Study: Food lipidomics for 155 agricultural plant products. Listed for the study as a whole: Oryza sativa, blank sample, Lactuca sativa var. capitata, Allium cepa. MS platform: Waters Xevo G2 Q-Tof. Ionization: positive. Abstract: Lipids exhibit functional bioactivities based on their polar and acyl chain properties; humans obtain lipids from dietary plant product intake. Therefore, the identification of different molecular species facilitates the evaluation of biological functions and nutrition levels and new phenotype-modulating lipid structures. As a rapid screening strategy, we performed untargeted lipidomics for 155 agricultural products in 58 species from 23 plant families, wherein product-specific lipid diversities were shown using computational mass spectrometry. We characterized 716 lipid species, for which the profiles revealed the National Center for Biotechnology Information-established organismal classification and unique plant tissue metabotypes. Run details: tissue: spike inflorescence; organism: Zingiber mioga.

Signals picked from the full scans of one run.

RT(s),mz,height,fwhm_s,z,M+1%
261,1010.696,2.1e3,10,-,-
261,852.607,1.8e3,13,1,64
261,794.579,1.5e3,20,-,-
261,975.696,1.5e3,11,-,-
261,902.636,9.3e2,13,-,-
261,391.281,9.2e2,38,-,-
261,1060.732,7.9e2,19,-,-
261,1000.726,7.9e2,17,-,-
263,621.544,1.9e3,8,-,-
263,1063.717,1.8e3,9,-,-
263,1457.046,1.6e3,15,-,-
263,603.527,1.4e3,19,-,-
263,1116.772,1.3e3,19,-,-
263,618.463,1.2e3,13,-,-
263,1034.704,1.0e3,15,-,-
263,956.696,1.0e3,15,-,-
263,674.483,8.6e2,21,-,-
263,921.670,8.5e2,19,-,-
263,147.930,7.2e2,19,-,-
263,870.609,6.3e2,17,-,-
266,688.475,2.0e3,19,-,-
266,1085.724,1.2e3,15,-,-
266,878.641,1.1e3,8,-,-
266,713.488,1.0e3,25,-,-
266,978.703,6.4e2,15,-,-
267,877.653,2.0e3,8,-,-
267,619.526,1.7e3,25,-,-
267,778.518,7.3e2,14,-,-
267,958.705,7.3e2,19,-,-
267,733.539,5.3e2,12,-,-
269,1082.722,6.6e2,23,-,-
271,1067.699,2.0e3,8,-,-
271,1103.743,1.9e3,14,-,-
271,1083.735,1.2e3,12,-,-
271,950.676,9.6e2,10,-,-
271,169.133,4.0e2,13,-,-
271,1007.704,4.0e2,12,-,-
271,792.616,3.6e2,12,-,-
274,918.641,1.7e3,20,-,-
274,988.672,1.1e3,29,-,-
274,932.626,9.9e2,12,-,-
274,1060.705,8.0e2,29,-,-
274,1008.740,7.8e2,19,-,-
274,574.497,5.8e2,21,-,-
276,1010.676,1.8e3,23,-,-
276,597.486,1.8e3,16,-,-
276,1029.691,1.4e3,21,-,-
276,899.659,1.2e3,19,-,-
276,936.666,1.2e3,12,-,-
276,1459.058,1.1e3,18,1,68
276,787.483,9.8e2,10,-,-
276,1114.770,7.9e2,31,-,-
276,1125.765,7.1e2,18,-,-
276,979.666,6.1e2,10,-,-
276,786.722,5.4e2,12,-,-
276,992.711,4.8e2,12,-,-
278,938.682,2.4e3,10,-,-
278,844.649,1.9e3,16,1,60
278,1572.188,1.5e3,8,-,-
278,673.478,1.4e3,25,-,-
278,975.705,1.0e3,14,-,-
278,1011.710,8.9e2,33,-,-
278,1459.081,7.0e2,20,1,110
278,808.558,7.0e2,12,-,-
278,1547.196,6.3e2,8,-,-
278,816.623,5.9e2,14,-,-
278,699.495,5.7e2,10,-,-
280,600.442,2.4e3,13,-,-
280,1066.760,1.9e3,16,1,42
280,1029.711,1.3e3,32,-,-
280,171.152,5.3e2,12,-,-
280,844.628,5.3e2,21,-,-
282,1068.722,1.6e3,17,-,-
282,918.681,1.1e3,25,-,-
282,1098.779,5.2e2,27,-,-
284,1042.695,2.4e3,12,-,-
284,1091.759,2.2e3,27,1,64
284,1087.749,1.8e3,10,1,93
284,1034.740,1.6e3,15,-,-
284,1106.759,1.2e3,19,-,-
284,901.647,1.1e3,23,-,-
284,1028.711,1.1e3,34,-,-
284,1129.783,7.5e2,17,-,-
284,1051.735,7.3e2,15,-,-
284,794.586,5.8e2,33,-,-
284,754.546,5.6e2,15,-,-
286,877.656,2.2e3,15,-,-
286,1095.792,2.1e3,17,-,-
286,1085.750,1.9e3,10,-,-
286,188.957,1.0e3,38,-,-
286,689.496,8.3e2,30,-,-
286,1090.782,7.9e2,36,-,-
286,207.176,4.3e2,10,-,-
286,995.696,4.3e2,16,-,-
286,970.681,3.6e2,15,-,-
288,283.204,1.7e3,48,-,-
288,1090.750,1.6e3,26,-,-
288,792.557,1.3e3,15,-,-
288,361.272,1.2e3,15,-,-
288,1127.780,1.1e3,21,-,-
